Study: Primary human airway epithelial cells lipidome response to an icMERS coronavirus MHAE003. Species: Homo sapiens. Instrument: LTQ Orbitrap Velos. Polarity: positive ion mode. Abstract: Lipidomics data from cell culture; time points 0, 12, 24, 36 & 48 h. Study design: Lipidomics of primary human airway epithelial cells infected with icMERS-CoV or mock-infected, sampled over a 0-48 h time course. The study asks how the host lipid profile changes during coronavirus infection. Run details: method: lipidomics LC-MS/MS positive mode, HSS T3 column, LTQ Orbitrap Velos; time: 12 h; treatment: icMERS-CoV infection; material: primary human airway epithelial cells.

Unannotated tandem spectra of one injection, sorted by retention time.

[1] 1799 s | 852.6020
199.155 (60), 199.825 (6), 227.196 (100), 227.828 (9), 459.432 (4), 487.444 (5), 834.663 (6), 835.747 (33)

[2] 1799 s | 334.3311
137.158 (34), 138.065 (25), 141.143 (35), 149.165 (39), 151.189 (43), 166.154 (37), 184.222 (64), 210.136 (53), 250.230 (100), 264.331 (80)

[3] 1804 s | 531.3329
309.161 (16), 377.302 (4), 418.293 (9), 419.198 (7), 441.256 (10), 443.235 (6), 446.361 (7), 475.261 (100)

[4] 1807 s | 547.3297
292.366 (8), 473.495 (13), 488.566 (9), 489.581 (18), 490.577 (15), 491.495 (16), 501.689 (10), 528.613 (29), 529.640 (100), 530.591 (23)

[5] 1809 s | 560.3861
448.523 (14), 473.397 (100), 500.576 (11), 501.696 (11), 502.695 (14), 504.348 (11), 515.567 (14), 541.611 (46), 542.578 (92), 543.573 (35)

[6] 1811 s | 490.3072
378.452 (4), 416.450 (6), 427.457 (7), 434.409 (12), 455.498 (5), 471.776 (8), 472.524 (100), 473.474 (17)

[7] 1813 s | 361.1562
101.090 (9), 115.142 (8), 119.030 (16), 137.073 (36), 263.167 (11), 287.303 (5), 305.190 (100), 307.231 (15), 313.373 (21), 319.185 (12)

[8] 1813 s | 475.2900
362.159 (13), 363.162 (24), 418.222 (32), 419.226 (100), 475.293 (28)

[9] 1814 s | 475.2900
417.449 (15), 418.393 (93), 419.375 (100)

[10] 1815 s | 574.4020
473.421 (61), 474.455 (90), 475.489 (36), 515.502 (60), 516.520 (27), 518.564 (26), 529.625 (20), 555.631 (60), 556.654 (100), 557.512 (28)

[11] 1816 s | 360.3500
115.075 (27), 191.106 (24), 192.109 (14), 263.047 (32), 304.082 (25), 305.094 (100), 307.111 (13), 316.262 (7), 319.108 (10), 342.279 (20)

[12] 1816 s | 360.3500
97.073 (5), 115.091 (31), 263.150 (11), 304.201 (4), 305.172 (100), 307.175 (14), 319.243 (11), 342.376 (8)

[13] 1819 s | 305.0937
175.213 (6), 251.151 (45), 263.188 (100)

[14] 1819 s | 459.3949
273.286 (7), 291.226 (31), 332.319 (7), 333.339 (8), 399.416 (9), 403.339 (93), 413.457 (9), 423.355 (11), 441.492 (100), 442.469 (34)

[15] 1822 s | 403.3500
95.086 (5), 97.101 (4), 149.060 (10), 367.327 (5), 384.334 (18), 385.338 (100), 403.349 (66)

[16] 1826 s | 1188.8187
271.315 (17), 315.364 (8), 359.351 (31), 557.588 (6), 575.593 (6), 663.666 (7), 751.802 (6), 945.850 (19), 1171.063 (12), 1172.171 (100)

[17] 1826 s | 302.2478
189.229 (73), 216.200 (30), 230.209 (40), 231.217 (50), 243.283 (31), 252.272 (40), 260.307 (100), 267.289 (49), 268.201 (31), 275.310 (46)

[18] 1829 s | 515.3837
95.085 (53), 109.101 (74), 111.118 (36), 123.080 (95), 123.117 (100), 135.081 (69), 149.060 (80), 392.849 (37), 459.265 (87), 471.157 (33)

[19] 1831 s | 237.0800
116.968 (92), 134.979 (10), 195.036 (100), 237.083 (7)

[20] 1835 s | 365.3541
97.099 (9), 137.136 (8), 151.199 (7), 205.251 (4), 253.233 (8), 309.381 (10), 334.132 (100), 346.815 (5)

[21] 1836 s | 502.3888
292.287 (21), 331.340 (28), 439.405 (15), 445.449 (53), 446.443 (59), 456.896 (23), 457.533 (100), 483.563 (56), 484.579 (95), 485.507 (94)

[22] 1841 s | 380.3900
109.123 (44), 124.168 (31), 151.057 (42), 156.019 (57), 266.335 (42), 304.294 (35), 311.338 (46), 325.385 (70), 339.329 (100), 345.377 (38)

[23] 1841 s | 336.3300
97.179 (24), 178.288 (15), 180.262 (22), 192.357 (24), 206.321 (18), 220.322 (19), 222.342 (17), 234.372 (19), 248.409 (15), 318.485 (100)

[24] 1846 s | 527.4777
383.470 (8), 422.280 (7), 453.553 (7), 467.543 (30), 470.839 (7), 471.543 (29), 481.687 (10), 509.514 (100), 510.609 (27), 519.094 (81)

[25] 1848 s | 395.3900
95.104 (34), 111.131 (42), 123.123 (58), 125.169 (36), 137.167 (44), 151.171 (83), 165.213 (52), 191.214 (35), 193.205 (54), 377.464 (100)

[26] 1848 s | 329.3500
97.101 (5), 203.143 (4), 273.113 (11), 283.319 (5), 299.314 (11), 301.330 (100), 311.314 (42)

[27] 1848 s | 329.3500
135.108 (14), 175.200 (10), 189.197 (8), 217.131 (23), 251.221 (9), 253.188 (12), 273.255 (100), 274.174 (5), 302.352 (30), 312.290 (19)

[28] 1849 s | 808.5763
199.227 (81), 227.223 (100), 227.843 (11), 459.448 (5), 487.512 (6), 749.724 (9), 790.955 (8), 791.775 (48)

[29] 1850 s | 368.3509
95.086 (4), 102.092 (13), 109.101 (3), 123.117 (3), 340.358 (74), 350.342 (5), 368.355 (100)

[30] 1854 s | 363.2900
109.114 (19), 122.994 (26), 149.167 (25), 151.175 (29), 219.246 (19), 247.182 (77), 251.305 (28), 289.355 (20), 305.373 (47), 307.257 (100)

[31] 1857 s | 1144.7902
271.269 (16), 359.400 (29), 403.424 (6), 487.558 (6), 531.568 (7), 575.656 (7), 707.750 (7), 901.973 (13), 1126.791 (9), 1128.046 (100)

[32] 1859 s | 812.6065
199.194 (67), 227.234 (100), 227.984 (5), 359.413 (5), 605.770 (4), 725.843 (4), 794.716 (7), 795.796 (10)

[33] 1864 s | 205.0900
135.127 (100), 149.177 (39), 163.199 (19), 163.989 (8), 177.203 (6), 188.197 (6)

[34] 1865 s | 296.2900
83.119 (63), 98.116 (6), 111.116 (100), 125.138 (70), 142.150 (15), 151.046 (8), 152.127 (6), 156.182 (28), 169.204 (7), 199.228 (15)

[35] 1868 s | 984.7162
199.133 (17), 213.149 (55), 225.149 (12), 309.279 (100)

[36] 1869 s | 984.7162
213.226 (61), 331.366 (20), 441.494 (32), 485.459 (20), 833.868 (14), 920.988 (26), 934.873 (15), 935.893 (100), 953.072 (15), 966.975 (19)

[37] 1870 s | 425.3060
138.138 (6), 257.278 (4), 271.319 (100), 271.951 (10), 283.306 (19), 327.374 (36), 339.377 (8), 369.439 (30)

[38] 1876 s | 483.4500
140.186 (13), 255.292 (4), 427.357 (16), 464.650 (5), 475.094 (100), 476.215 (4)

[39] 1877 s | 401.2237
345.311 (100), 346.402 (5)

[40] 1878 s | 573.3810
419.270 (16), 461.483 (100), 501.672 (10), 513.540 (11), 515.612 (21), 516.483 (17), 517.563 (27), 554.559 (30), 555.590 (89), 556.553 (17)

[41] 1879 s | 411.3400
155.151 (15), 225.258 (8), 287.156 (8), 299.287 (9), 337.395 (7), 351.420 (7), 354.403 (12), 355.402 (100), 393.464 (68), 394.424 (8)

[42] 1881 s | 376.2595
123.116 (12), 163.204 (11), 209.123 (15), 292.328 (25), 293.316 (100), 315.793 (11), 320.364 (64), 344.415 (20), 348.357 (23), 357.677 (61)

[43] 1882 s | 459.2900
402.228 (31), 403.231 (100), 441.255 (6)

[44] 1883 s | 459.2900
401.449 (4), 402.417 (37), 403.404 (100), 404.388 (4), 441.489 (12)

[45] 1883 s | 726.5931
270.316 (100), 401.224 (77), 457.287 (30)

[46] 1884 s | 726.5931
401.399 (18), 457.413 (100), 458.050 (8)

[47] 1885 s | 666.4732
138.143 (15), 210.231 (100), 210.943 (14), 648.735 (6), 649.650 (4)

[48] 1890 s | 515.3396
403.203 (18), 441.255 (31), 459.266 (100)

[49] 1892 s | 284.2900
99.062 (11), 155.189 (15), 202.210 (11), 224.267 (14), 228.291 (10), 239.299 (13), 247.312 (14), 249.282 (7), 266.319 (100), 267.294 (52)

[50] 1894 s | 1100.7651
227.226 (100), 271.255 (6), 359.358 (11), 619.601 (5), 857.792 (5), 1083.955 (33)

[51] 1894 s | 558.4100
457.466 (20), 458.427 (20), 459.390 (30), 497.448 (100), 500.602 (8), 502.488 (9), 515.463 (70), 539.627 (10), 540.570 (67), 541.530 (32)

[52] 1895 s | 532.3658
457.468 (88), 458.415 (29), 471.436 (16), 475.578 (20), 476.442 (20), 487.547 (35), 497.537 (16), 513.627 (48), 514.571 (100), 515.565 (45)

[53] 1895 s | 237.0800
116.968 (54), 134.979 (8), 195.036 (100), 237.083 (13)

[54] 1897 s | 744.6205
476.576 (28), 477.559 (58), 588.751 (9), 589.720 (29), 631.736 (64), 632.719 (100), 633.457 (7)

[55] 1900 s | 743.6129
322.349 (7), 476.504 (43), 477.493 (9), 544.565 (11), 545.586 (7), 588.678 (15), 589.652 (7), 630.677 (39), 631.644 (100), 632.338 (6)

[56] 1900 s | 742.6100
184.073 (9), 286.310 (5), 322.235 (11), 460.363 (5), 476.358 (32), 501.366 (5), 544.420 (29), 588.484 (12), 630.481 (63), 742.607 (100)

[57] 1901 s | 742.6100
460.476 (4), 476.495 (11), 477.509 (8), 501.529 (5), 544.582 (26), 588.658 (6), 589.654 (5), 630.643 (100), 631.483 (5), 656.711 (9)

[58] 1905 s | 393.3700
123.146 (7), 151.185 (13), 165.209 (5), 249.312 (5), 282.200 (11), 337.381 (13), 376.443 (100), 377.240 (5)

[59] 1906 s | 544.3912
432.486 (12), 457.543 (23), 484.582 (8), 487.531 (31), 488.470 (100), 508.701 (13), 509.559 (9), 525.621 (22), 526.623 (77), 527.541 (23)

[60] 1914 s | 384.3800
128.139 (84), 146.072 (55), 184.151 (88), 280.719 (61), 301.737 (68), 320.776 (59), 336.705 (99), 368.383 (100)

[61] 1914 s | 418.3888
131.153 (100), 132.156 (9), 362.435 (14), 401.395 (5)

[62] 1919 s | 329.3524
135.138 (15), 175.145 (17), 203.166 (61), 217.262 (14), 245.298 (19), 253.066 (29), 269.233 (12), 273.293 (30), 301.320 (15), 311.369 (100)

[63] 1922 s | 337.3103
72.073 (13), 109.127 (9), 123.157 (8), 280.340 (8), 282.281 (15), 292.358 (16), 302.356 (8), 303.343 (8), 320.395 (100), 321.376 (21)

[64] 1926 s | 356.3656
123.160 (5), 177.179 (6), 254.309 (5), 266.853 (4), 268.331 (17), 269.319 (4), 299.272 (5), 300.360 (21), 339.421 (100), 340.270 (4)

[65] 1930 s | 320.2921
135.029 (19), 151.156 (39), 152.171 (12), 207.229 (12), 221.195 (26), 235.281 (19), 236.228 (17), 260.313 (11), 302.368 (100), 303.370 (14)

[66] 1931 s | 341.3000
99.125 (17), 103.130 (14), 135.068 (9), 137.181 (100), 139.182 (10), 201.215 (12), 286.014 (70), 287.135 (8)

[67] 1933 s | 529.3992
455.432 (7), 468.905 (8), 469.722 (8), 471.652 (14), 473.426 (81), 494.558 (9), 497.574 (7), 510.739 (16), 511.621 (100), 512.585 (12)

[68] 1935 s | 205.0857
121.122 (39), 135.140 (85), 146.936 (8), 149.098 (100), 159.121 (8), 162.123 (8), 163.147 (39), 164.187 (8), 187.227 (41), 188.225 (13)

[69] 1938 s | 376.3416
195.199 (5), 248.871 (8), 293.363 (26), 302.377 (20), 325.383 (5), 327.983 (7), 330.962 (14), 332.409 (7), 340.693 (5), 358.410 (100)

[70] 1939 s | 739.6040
455.448 (44), 638.558 (14), 641.823 (24), 663.902 (20), 665.730 (37), 679.758 (40), 681.710 (15), 703.703 (95), 721.778 (100), 722.667 (25)

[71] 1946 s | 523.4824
449.528 (5), 463.551 (9), 465.570 (29), 505.444 (100), 506.553 (79), 507.291 (5)

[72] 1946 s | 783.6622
125.000 (4), 146.982 (44), 184.073 (100), 185.077 (13), 469.294 (5), 470.295 (10), 578.521 (5), 600.446 (5), 600.491 (5)

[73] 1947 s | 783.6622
184.157 (13), 599.750 (12), 600.746 (17), 653.552 (22), 671.770 (14), 723.707 (53), 724.680 (100), 725.707 (17), 765.799 (41), 766.738 (18)

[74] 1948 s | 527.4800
169.069 (51), 299.367 (18), 470.547 (22), 471.500 (99), 491.433 (35), 492.582 (28), 495.549 (29), 508.724 (45), 510.684 (100), 519.155 (37)

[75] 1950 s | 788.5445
184.136 (27), 390.482 (5), 603.735 (100), 604.451 (7), 647.742 (5), 674.698 (10), 752.803 (4), 754.781 (20), 770.767 (73)

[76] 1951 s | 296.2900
111.119 (61), 124.152 (22), 139.178 (26), 184.208 (43), 199.235 (23), 212.268 (100), 222.250 (20), 235.979 (71), 279.342 (84)

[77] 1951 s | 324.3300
69.088 (9), 142.176 (28), 156.172 (31), 170.193 (50), 185.168 (8), 240.290 (100), 240.984 (12)

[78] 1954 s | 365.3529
123.160 (100), 125.133 (26), 157.143 (48), 159.195 (34), 165.203 (38), 179.210 (47), 197.196 (39), 249.264 (29), 253.313 (67), 348.237 (97)

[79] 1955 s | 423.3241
113.117 (18), 127.083 (33), 139.141 (11), 203.261 (6), 361.392 (6), 367.422 (24), 378.414 (8), 382.381 (100), 383.337 (7), 406.481 (26)

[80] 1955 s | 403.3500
367.431 (4), 384.472 (100), 385.445 (8)

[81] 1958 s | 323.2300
109.135 (72), 111.149 (64), 113.119 (18), 137.173 (67), 165.178 (64), 191.246 (13), 207.219 (18), 211.126 (41), 225.226 (27), 304.348 (100)

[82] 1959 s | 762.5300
184.184 (44), 185.143 (9), 577.697 (98), 619.828 (10), 621.788 (10), 726.731 (11), 728.763 (20), 743.946 (7), 744.761 (100), 745.815 (6)

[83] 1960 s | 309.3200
83.103 (50), 95.131 (62), 109.137 (100), 137.163 (56), 139.170 (19), 151.145 (74), 221.273 (30), 249.265 (12), 267.291 (13), 292.280 (12)

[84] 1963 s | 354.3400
103.131 (100), 116.148 (11), 175.216 (56), 233.283 (37), 299.309 (98), 310.362 (7), 313.275 (10), 319.376 (10), 335.869 (23), 337.383 (75)

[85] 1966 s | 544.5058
140.157 (5), 405.496 (44), 431.520 (7), 432.525 (100), 487.519 (5), 488.444 (26), 526.648 (13), 527.585 (6)

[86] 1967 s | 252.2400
138.134 (94), 140.147 (56), 153.182 (100), 154.083 (5), 155.167 (24), 195.246 (36), 235.297 (4)

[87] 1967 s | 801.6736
95.086 (7), 183.131 (4), 184.073 (65), 255.232 (5), 283.019 (100), 403.271 (4), 472.407 (4), 519.441 (21), 615.937 (4), 616.503 (19)

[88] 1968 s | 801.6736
283.167 (35), 519.692 (13), 520.702 (18), 541.669 (17), 616.766 (91), 660.812 (14), 689.823 (21), 703.875 (12), 742.702 (27), 783.831 (100)

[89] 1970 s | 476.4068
209.239 (4), 364.419 (100), 365.124 (9), 420.447 (8), 458.561 (32), 459.475 (36)

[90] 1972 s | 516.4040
404.481 (39), 453.556 (11), 456.491 (7), 458.559 (11), 460.444 (59), 471.498 (100), 480.355 (11), 497.678 (22), 498.695 (87), 499.548 (30)

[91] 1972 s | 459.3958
91.054 (21), 134.002 (6), 175.029 (35), 212.237 (41), 339.325 (8), 366.410 (100), 367.412 (25), 403.203 (15)

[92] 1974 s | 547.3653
109.102 (100), 140.142 (72), 149.060 (68), 150.940 (58), 233.151 (85), 328.240 (59), 416.820 (57), 464.368 (60), 480.975 (82), 516.873 (60)

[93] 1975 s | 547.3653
434.488 (20), 487.578 (15), 489.528 (28), 490.425 (11), 491.411 (16), 514.486 (13), 515.547 (28), 528.574 (25), 529.570 (100), 530.603 (34)

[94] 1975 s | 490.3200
322.130 (7), 377.188 (36), 378.191 (100), 433.250 (9), 434.254 (63)

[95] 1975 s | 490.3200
377.328 (4), 378.384 (7), 433.452 (29), 434.431 (100), 473.526 (18)

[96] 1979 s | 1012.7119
227.233 (100), 227.919 (11), 531.528 (4), 996.051 (17)

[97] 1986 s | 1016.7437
227.225 (100), 228.021 (5), 271.250 (6), 359.309 (8), 1000.042 (12)

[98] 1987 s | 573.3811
461.554 (21), 513.690 (13), 515.624 (29), 516.609 (24), 517.558 (16), 528.683 (10), 537.952 (9), 554.727 (49), 555.620 (100), 556.461 (21)

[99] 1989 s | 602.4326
489.550 (18), 503.610 (12), 515.478 (100), 544.546 (14), 545.618 (7), 546.642 (14), 557.628 (13), 583.761 (22), 584.653 (61), 585.650 (23)

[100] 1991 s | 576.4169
463.526 (36), 489.460 (50), 516.594 (16), 518.624 (32), 520.647 (17), 531.536 (38), 544.746 (16), 557.677 (55), 558.669 (100), 559.596 (31)
